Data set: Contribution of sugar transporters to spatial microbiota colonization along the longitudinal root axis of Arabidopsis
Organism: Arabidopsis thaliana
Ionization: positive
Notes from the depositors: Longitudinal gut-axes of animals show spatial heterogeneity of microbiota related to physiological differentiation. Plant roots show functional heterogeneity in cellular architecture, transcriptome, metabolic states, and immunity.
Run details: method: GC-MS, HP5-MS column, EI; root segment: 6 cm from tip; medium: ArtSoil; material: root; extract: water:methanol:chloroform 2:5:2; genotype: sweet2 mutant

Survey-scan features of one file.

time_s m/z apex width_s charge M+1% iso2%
416 121.0 3.2e3 2 - - -
416 140.1 3.1e3 2 - - -
417 108.0 4.1e3 2 - - -
418 168.0 1.8e3 2 - - -
418 205.0 1.2e3 1 - - -
418 182.0 2.9e3 2 - - -
419 113.0 8.0e3 2 - - -
419 171.0 7.7e3 2 1 15 -
419 144.0 1.7e3 2 - - -
419 158.0 1.5e3 2 - - -
419 68.0 8.1e3 2 - - -
419 210.0 8.0e3 2 - - -
419 212.1 6.3e3 2 1 21 -
419 109.0 5.3e3 2 - - -
419 114.0 4.2e3 2 - - -
419 156.0 3.7e3 1 - - -
419 220.1 3.4e3 1 - - -
419 99.0 3.1e3 2 - - -
419 100.0 3.0e3 5 - - -
419 195.0 2.7e3 2 - - -
419 120.0 2.4e3 2 - - -
419 252.0 2.4e3 2 - - -
419 161.0 2.0e3 2 - - -
419 120.9 1.5e3 2 - - -
419 206.0 1.4e3 2 - - -
419 180.9 1.4e3 2 - - -
419 143.0 5.1e3 2 - - -
419 102.0 2.7e3 3 - - -
419 167.0 1.6e3 2 - - -
419 197.0 1.1e3 2 - - -
420 196.0 1.4e3 2 - - -
420 219.0 1.9e3 1 - - -
420 174.9 1.8e3 1 - - -
420 190.0 3.6e3 1 - - -
420 145.0 3.5e3 2 - - -
420 204.0 1.6e3 2 - - -
420 189.0 1.2e3 2 - - -
421 173.0 4.1e3 1 1 17 -
422 125.0 7.4e3 1 - - -
422 95.0 2.3e3 2 - - -
422 169.0 4.6e3 1 - - -
422 225.0 4.0e3 1 - - -
422 205.0 2.7e3 1 - - -
422 221.0 2.5e3 2 - - -
422 162.0 1.5e3 2 - - -
422 332.0 1.2e3 2 - - -
424 340.9 1.2e3 2 1 28 -
424 150.0 8.3e3 2 - - -
424 121.9 2.3e3 2 - - -
424 92.0 1.9e3 2 - - -
424 124.0 1.2e3 2 - - -
427 198.0 2.3e3 1 - - -
427 113.0 9.9e3 2 - - -
427 151.0 9.1e3 2 - - -
427 189.1 8.7e3 2 - - -
427 165.0 6.2e3 2 1 20 -
427 129.0 6.0e3 2 - - -
427 137.0 2.9e3 2 - - -
427 308.1 1.2e3 1 - - -
428 84.0 4.2e3 2 - - -
428 128.0 2.5e3 3 - - -
428 382.1 1.3e3 1 1 33 -
428 143.0 6.4e3 2 - - -
428 233.1 1.4e3 2 - - -
428 68.0 1.4e3 6 - - -
428 178.0 1.4e3 2 - - -
428 178.9 1.1e3 3 - - -
428 177.1 5.5e3 2 - - -
429 170.0 1.6e3 2 - - -
429 154.0 3.0e3 2 - - -
429 281.0 2.8e3 2 1 31 -
429 258.0 2.2e3 1 1 22 -
429 94.9 1.6e3 2 - - -
429 252.9 1.6e3 2 1 29 -
429 111.0 8.3e3 2 - - -
429 339.0 2.8e3 1 - - -
429 250.9 2.6e3 2 1 26 -
429 248.9 2.3e3 1 1 28 -
429 109.0 2.0e3 2 - - -
429 125.0 2.0e3 1 - - -
429 323.0 1.9e3 2 - - -
429 340.0 1.2e3 1 - - -
429 265.0 1.1e3 2 - - -
430 112.0 3.6e3 2 - - -
430 113.0 9.9e3 2 - - -
430 98.0 3.6e3 2 - - -
432 173.0 3.8e3 2 - - -
432 101.0 9.3e3 2 - - -
432 129.0 5.4e3 2 - - -
432 116.1 4.8e3 2 - - -
432 160.0 3.3e3 1 - - -
432 99.0 3.1e3 2 - - -
432 145.0 1.6e3 2 - - -
433 151.0 1.4e3 3 - - -
433 111.1 3.9e3 2 - - -
433 82.0 1.7e3 2 - - -
435 137.0 1.9e3 1 - - -
436 188.1 2.0e3 1 1 14 14
436 170.0 1.6e3 2 - - -
436 165.0 2.2e3 2 - - -
437 267.0 6.5e3 1 1 27 18
437 355.1 8.6e3 1 1 35 25
437 152.0 4.5e3 2 1 17 18
437 167.0 1.3e3 2 - - -
437 140.0 1.3e3 1 - - -
438 221.0 1.5e3 2 - - -
439 71.1 5.9e3 3 - - -
439 99.0 1.8e3 2 - - -
439 85.0 4.4e3 2 - - -
440 191.0 2.7e3 3 - - -
440 177.0 1.3e3 1 1 21 -
441 116.0 2.2e3 4 - - -
442 201.1 2.8e3 1 - - -
442 66.9 2.2e3 2 - - -
442 248.9 1.4e3 2 1 21 -
442 337.0 1.4e3 1 - - -
442 160.0 1.2e3 2 - - -
442 115.1 6.5e3 2 - - -
442 114.0 1.6e3 2 - - -
442 369.1 1.4e3 9 - - -
443 119.0 1.7e3 7 - - -
443 129.0 2.8e3 2 - - -
443 95.0 1.7e3 2 - - -
443 117.0 9.3e3 2 - - -
443 145.0 1.4e3 3 - - -
444 128.0 5.1e3 2 - - -
445 355.1 4.5e3 1 1 39 25
445 267.0 4.5e3 2 - - -
445 267.9 1.4e3 1 - - -
446 159.0 2.5e3 2 - - -
446 216.1 7.7e3 1 1 23 13
446 179.0 2.8e3 2 - - -
446 188.1 7.1e3 1 1 21 10
446 114.0 3.2e3 2 - - -
446 231.0 1.5e3 1 - - -
447 68.0 1.5e3 4 - - -
447 129.0 2.2e3 2 - - -
447 242.0 1.4e3 2 - - -
447 80.0 2.7e3 32 - - -
447 99.0 1.8e3 3 - - -
447 140.0 1.1e3 2 - - -
448 165.0 6.5e3 2 1 20 12
448 106.0 5.1e3 2 - - -
448 82.4 2.0e3 2 - - -
448 177.9 1.5e3 3 - - -
448 195.0 3.0e3 1 1 20 -
448 103.9 1.8e3 2 - - -
450 89.0 4.2e3 2 - - -
450 189.0 3.2e3 2 - - -
451 170.1 1.5e3 3 - - -
451 176.9 1.2e3 2 - - -
451 172.0 1.1e3 2 - - -
451 248.9 8.5e3 1 1 25 -
451 191.0 4.5e3 2 1 24 -
451 250.9 3.3e3 2 1 22 -
451 192.9 2.3e3 2 - - -
451 353.0 1.4e3 1 - - -
451 279.0 1.2e3 2 - - -
451 267.9 1.1e3 2 - - -
451 205.0 1.9e3 2 - - -
451 221.0 1.1e3 3 - - -
451 187.1 4.6e3 1 - - -
451 188.0 1.9e3 2 - - -
452 355.1 2.5e3 2 - - -
452 356.0 1.2e3 1 - - -
453 82.0 2.0e3 2 - - -
453 97.0 4.5e3 2 - - -
453 68.1 3.6e3 2 - - -
453 66.9 3.3e3 7 - - -
453 109.0 3.1e3 2 - - -
453 99.1 2.6e3 2 - - -
453 124.0 1.7e3 2 - - -
453 95.0 1.4e3 4 - - -
453 211.0 4.4e3 1 1 14 10
453 137.0 1.7e3 2 - - -
454 163.0 6.1e3 2 1 20 26
454 256.0 3.3e3 2 1 30 10
454 194.9 2.6e3 1 - - -
455 166.0 2.8e3 1 - - -
455 168.0 1.6e3 2 - - -
456 151.0 4.0e3 2 - - -
458 355.0 1.9e3 2 1 35 -
458 110.0 7.0e3 2 - - -
458 267.0 2.3e3 2 - - -
458 187.0 1.8e3 1 - - -
458 241.0 2.6e3 2 1 12 -
458 66.9 2.0e3 3 - - -
460 177.0 2.3e3 1 - - -
460 176.1 8.1e3 1 - - -
460 100.0 7.4e3 2 - - -
460 101.0 5.4e3 2 - - -
460 116.0 4.6e3 2 - - -
460 88.0 4.0e3 2 - - -
460 61.0 3.9e3 2 - - -
460 218.1 3.1e3 1 1 26 17
460 189.0 2.8e3 1 - - -
460 173.0 1.8e3 2 - - -
460 172.0 1.6e3 2 - - -
460 190.1 1.4e3 1 - - -
460 163.0 1.2e3 1 - - -
460 174.0 1.1e3 2 - - -
460 157.0 1.1e3 3 - - -
461 104.0 9.0e3 2 - - -
461 99.0 6.6e3 2 - - -
461 171.0 5.8e3 1 - - -
461 105.0 5.0e3 2 - - -
461 162.0 4.6e3 1 - - -
461 204.0 1.9e3 1 - - -
461 188.0 1.8e3 2 - - -
461 187.0 1.2e3 1 - - -
461 211.0 9.7e3 1 1 19 10
461 253.0 5.7e3 1 1 19 10
461 225.0 1.7e3 1 1 26 -
461 226.9 1.5e3 2 1 22 -
461 236.9 1.1e3 2 - - -
462 139.0 5.8e3 2 - - -
463 171.9 1.4e3 2 - - -
463 216.0 2.3e3 2 - - -
463 188.1 2.2e3 2 - - -
464 128.0 2.8e3 2 - - -
464 114.0 1.5e3 3 - - -
464 97.0 3.2e3 4 - - -
464 111.0 1.2e3 3 - - -
464 84.1 9.7e3 1 - - -
464 98.1 9.5e3 1 - - -
464 113.1 8.5e3 2 - - -
464 112.1 7.1e3 1 - - -
464 83.1 4.7e3 1 - - -
464 141.1 3.8e3 2 - - -
464 140.0 2.1e3 4 - - -
464 82.0 1.4e3 2 - - -
464 68.0 1.4e3 2 - - -
464 66.9 2.7e3 28 - - -
466 89.0 3.8e3 2 - - -
467 145.0 1.9e3 1 - - -
468 228.0 1.4e3 1 - - -
468 181.0 6.5e3 2 1 12 -
468 68.0 1.3e3 4 - - -
468 112.0 1.0e4 2 - - -
468 82.0 2.7e3 2 - - -
468 152.0 1.4e3 2 - - -
468 109.0 1.3e3 3 - - -
469 169.0 3.2e3 1 - - -
471 84.1 2.0e3 2 - - -
472 89.0 2.2e3 2 - - -
472 216.0 1.3e3 1 - - -
472 141.0 1.2e3 2 - - -
472 144.9 1.1e3 2 - - -
473 170.9 1.2e3 2 - - -
473 71.1 7.8e3 3 - - -
473 98.0 2.6e3 2 - - -
473 112.1 1.8e3 2 - - -
474 113.0 2.6e3 2 - - -
474 99.0 1.9e3 2 - - -
475 91.0 6.4e3 2 - - -
475 116.0 5.1e3 2 - - -
475 63.0 4.4e3 2 - - -
475 108.0 4.4e3 2 - - -
475 143.0 3.8e3 2 - - -
475 88.0 2.7e3 2 - - -
475 194.9 2.2e3 1 - - -
475 120.9 1.8e3 1 1 17 14
475 232.0 1.8e3 1 - - -
475 200.0 1.7e3 1 - - -
475 285.1 1.0e4 1 1 17 6
475 118.0 6.8e3 2 - - -
475 86.0 3.3e3 2 - - -
475 198.0 2.4e3 1 - - -
475 120.0 2.0e3 2 - - -
475 173.0 1.4e3 2 - - -
475 104.0 1.4e3 2 - - -
475 92.0 1.2e3 2 - - -
476 109.0 1.9e3 2 - - -
476 125.0 1.1e3 2 - - -
476 215.1 1.0e4 1 1 18 6
476 132.0 6.9e3 2 - - -
476 83.1 3.7e3 2 - - -
476 145.0 2.2e3 1 - - -
476 158.9 1.2e3 1 - - -
477 95.0 1.5e3 10 - - -
478 265.0 3.4e3 1 1 30 -
478 248.9 2.6e3 1 1 28 -
478 207.9 1.6e3 2 - - -
478 267.0 1.2e3 2 - - -
478 208.9 1.1e3 2 - - -
478 156.0 1.0e4 2 1 16 7
479 71.1 6.9e3 2 - - -
479 70.0 4.4e3 2 - - -
479 141.1 1.7e3 2 - - -
479 112.0 1.2e3 2 - - -
479 140.0 1.1e3 2 - - -
479 85.1 4.9e3 2 - - -
479 142.1 1.7e3 1 - - -
479 84.0 1.5e3 2 - - -
479 221.0 1.1e3 4 - - -
479 100.0 7.6e3 2 - - -
479 128.0 2.8e3 2 - - -
479 129.0 2.4e3 2 - - -
479 246.1 2.4e3 2 1 25 -
480 114.0 1.3e3 2 - - -
482 170.0 3.6e3 1 - - -
482 170.9 1.2e3 2 - - -
482 138.9 1.7e3 2 - - -
482 193.0 4.0e3 2 - - -
483 133.0 7.7e3 2 - - -
483 105.0 4.1e3 2 - - -
483 96.0 1.6e3 8 - - -
484 221.0 1.2e3 1 - - -
484 98.0 1.9e3 2 - - -
484 125.0 1.2e3 2 - - -
485 212.0 1.2e3 2 - - -
485 139.0 1.1e3 2 - - -
485 227.1 5.6e3 1 1 20 14
485 217.0 1.6e3 1 - - -
486 210.9 1.2e3 2 - - -
486 165.9 1.2e3 1 - - -
487 159.0 1.5e3 2 - - -
489 180.0 4.7e3 1 - - -
489 379.1 3.3e3 1 1 17 -
489 322.0 2.1e3 1 1 17 -
489 81.9 1.2e3 2 - - -
489 224.0 1.2e3 2 - - -
490 74.0 1.0e4 2 - - -
490 249.0 6.2e3 1 1 26 -
490 250.9 2.7e3 2 - - -
490 193.0 2.2e3 1 - - -
490 205.0 1.9e3 2 - - -
490 353.0 1.3e3 1 - - -
490 176.9 1.2e3 1 - - -
490 221.0 1.1e3 2 - - -
490 146.1 9.3e3 2 - - -
490 204.0 2.7e3 1 - - -
490 251.0 2.1e3 1 - - -
490 155.0 1.9e3 4 - - -
490 157.0 1.9e3 1 - - -
490 285.0 1.8e3 1 - - -
490 141.0 1.2e3 2 - - -
490 100.0 5.8e3 2 - - -
490 87.0 5.2e3 2 - - -
490 186.0 4.1e3 2 1 21 -
490 64.0 4.0e3 2 - - -
490 114.0 1.8e3 2 - - -
491 174.1 8.4e3 1 - - -
492 96.0 2.7e3 2 - - -
492 209.0 2.0e3 1 1 19 -
492 112.0 1.3e3 3 - - -
493 221.0 2.4e3 2 1 25 -
494 65.0 1.2e3 6 - - -
495 157.0 1.1e3 2 - - -
495 144.0 1.5e3 2 - - -
495 248.0 2.1e3 2 - - -
496 102.0 1.5e3 4 - - -
496 235.0 1.3e3 1 1 21 -
496 101.0 8.2e3 2 - - -
496 191.0 5.7e3 2 1 20 -
496 88.0 4.3e3 1 - - -
496 145.0 2.6e3 2 - - -
497 89.0 4.2e3 2 - - -
497 100.0 6.3e3 2 - - -
497 95.0 2.5e3 2 - - -
497 205.1 2.4e3 1 1 23 -
499 194.0 8.1e3 1 1 23 7
499 89.5 3.4e3 1 - - -
499 228.0 2.6e3 1 1 23 -
499 193.0 1.8e3 2 - - -
499 98.0 1.6e3 6 - - -
499 210.9 1.4e3 2 1 16 13
500 110.0 1.0e4 2 1 10 -
500 242.1 3.1e3 1 - - -
500 241.0 2.6e3 2 - - -
500 336.0 5.0e3 1 1 20 10
500 227.0 1.5e3 1 - - -
500 221.0 1.1e3 2 - - -
502 144.0 1.8e3 1 - - -
502 217.0 2.7e3 2 1 25 11
503 326.9 1.6e3 1 1 29 24
503 415.0 1.4e3 1 - - -
504 140.1 1.1e3 2 - - -
504 114.0 1.7e3 2 - - -
505 209.0 1.8e3 2 1 18 -
505 91.0 1.0e4 2 1 14 -
505 160.0 1.3e3 2 - - -
505 65.0 7.1e3 2 - - -
505 115.0 6.5e3 2 - - -
505 119.0 5.5e3 2 1 16 -
505 105.0 5.5e3 2 - - -
505 128.0 4.0e3 2 - - -
505 159.1 3.8e3 2 - - -
505 64.1 3.5e3 2 - - -
505 145.1 2.9e3 1 - - -
505 80.0 6.6e3 2 - - -
505 104.0 1.6e3 3 - - -
506 113.0 3.3e3 3 - - -
506 100.0 2.3e3 3 - - -
507 116.0 8.8e3 2 - - -
507 144.0 1.7e3 2 - - -
507 71.1 8.0e3 3 - - -
507 84.1 3.3e3 2 - - -
507 99.1 3.2e3 2 - - -
507 141.1 2.2e3 2 - - -
